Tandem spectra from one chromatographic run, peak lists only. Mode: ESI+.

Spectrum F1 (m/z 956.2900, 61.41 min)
Peak m/z,relative abundance
237.0461,59
238.1137,35
239.0327,29
683.3059,29
685.3096,20
899.5404,191
900.5515,211
905.5878,40
907.2301,1000
908.1100,29

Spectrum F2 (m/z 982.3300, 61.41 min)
Peak m/z,relative abundance
237.9912,128
342.9239,177
373.1769,139
392.2066,250
429.0933,93
445.0160,122
461.0875,211
595.2032,152
601.7819,84
608.1156,223
625.4309,229
683.1006,141
711.1692,277
777.8551,179
835.7075,281
836.8013,261
837.9889,107
894.8132,97
905.3230,1000
923.6351,220
937.6434,86
964.8746,602

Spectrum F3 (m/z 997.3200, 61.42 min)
Peak m/z,relative abundance
263.0929,52
347.8457,74
406.0259,63
429.2054,55
463.5320,80
553.5012,108
687.9723,80
695.8767,60
714.0050,84
759.7468,113
776.7400,61
813.7230,277
814.8827,305
835.7581,1000
847.9739,79
861.7101,55
920.3322,584
935.8225,92
937.1428,68
968.5464,68
979.2047,189
979.8430,72

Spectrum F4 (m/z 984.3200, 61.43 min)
Peak m/z,relative abundance
239.1277,177
247.2125,114
266.9559,149
433.4011,187
434.2839,121
489.1798,112
720.8481,113
777.8000,161
803.2566,129
820.1943,115
824.4889,118
837.8553,236
838.9469,125
850.0339,105
867.8544,177
885.1099,110
900.4456,116
906.3152,129
907.4135,1000
922.8726,192
966.1306,570
967.0071,590

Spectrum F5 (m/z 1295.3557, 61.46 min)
Peak m/z,relative abundance
341.1732,45
355.1287,133
428.9992,52
430.0347,33
445.2787,72
577.2423,32
579.8468,79
587.7755,91
643.6785,79
759.5367,27
1046.8903,66
1064.0378,76
1132.2804,31
1224.3049,89
1260.2561,1000
1263.4614,162
1265.0613,36

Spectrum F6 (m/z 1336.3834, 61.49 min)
Peak m/z,relative abundance
516.4935,708
593.4726,347
628.7798,386
681.3712,570
754.3157,311
841.9874,358
948.8214,249
970.9819,436
975.9598,1000
1001.0565,622
1029.9437,715
1034.0314,194
1063.6577,547
1081.9330,155
1108.8938,594
1174.0763,715
1216.0658,708

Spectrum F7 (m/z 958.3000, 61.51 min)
Peak m/z,relative abundance
237.0500,46
238.0546,31
239.0371,42
685.2755,22
687.3208,27
901.6582,52
907.3234,32
908.4602,99
909.3256,1000
909.9541,33

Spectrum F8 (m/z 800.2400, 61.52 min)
Peak m/z,relative abundance
184.0380,1000
185.0518,65
658.0598,22
658.7012,105
659.6925,760
739.6537,39
740.6559,95
741.6392,70
757.6108,81
781.7587,196
782.7527,84

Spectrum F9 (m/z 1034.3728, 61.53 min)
Peak m/z,relative abundance
465.3689,179
553.3503,206
579.4954,171
606.6238,183
613.8394,240
725.4995,330
809.8446,234
838.7533,187
841.9016,446
870.8906,223
871.9315,296
905.9880,174
938.8768,327
949.1147,204
974.9274,333
975.8588,190
977.6992,311
991.0952,216
1002.9064,222
1016.1302,1000
1017.0250,914
1017.9226,483

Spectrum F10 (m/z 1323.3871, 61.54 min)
Peak m/z,relative abundance
281.1524,161
283.1116,160
325.0690,144
341.1362,239
355.0766,352
357.1125,230
429.1835,1000
431.2226,176
445.0909,299
503.1963,498
504.3218,265
520.1883,302
781.6963,137
864.8312,146
949.9673,168
957.8022,245
995.6383,176
1120.9030,204
1236.3479,191
1260.1292,330
1260.9041,332
1261.5449,550

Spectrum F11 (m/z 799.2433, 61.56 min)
Peak m/z,relative abundance
183.9968,1000
185.0888,25
571.5003,24
615.6293,35
616.6625,27
657.7195,384
658.7428,142
738.9993,43
739.6779,384
740.5985,141
755.6786,87
756.5872,31
780.7753,71
781.7424,242

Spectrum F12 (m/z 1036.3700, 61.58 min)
Peak m/z,relative abundance
313.3895,72
431.2379,59
433.3275,870
443.1864,86
457.4876,59
459.3115,657
460.3426,74
461.2514,1000
462.3344,132
599.7788,93
695.5576,74
698.7659,62
722.6014,70
791.9102,62
915.1774,57
959.1993,58
976.7502,66
991.1250,78
993.2875,89
1000.1497,130
1017.8367,203
1018.9432,320

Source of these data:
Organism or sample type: Mus musculus
Mass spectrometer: LTQ Orbitrap Velos
Study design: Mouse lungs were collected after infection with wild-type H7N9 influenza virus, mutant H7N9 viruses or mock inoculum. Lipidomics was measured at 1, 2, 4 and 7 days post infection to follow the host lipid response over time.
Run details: method: lipidomics LC-MS/MS positive mode, LTQ Orbitrap Velos; time: 7 days; material: lung
Project: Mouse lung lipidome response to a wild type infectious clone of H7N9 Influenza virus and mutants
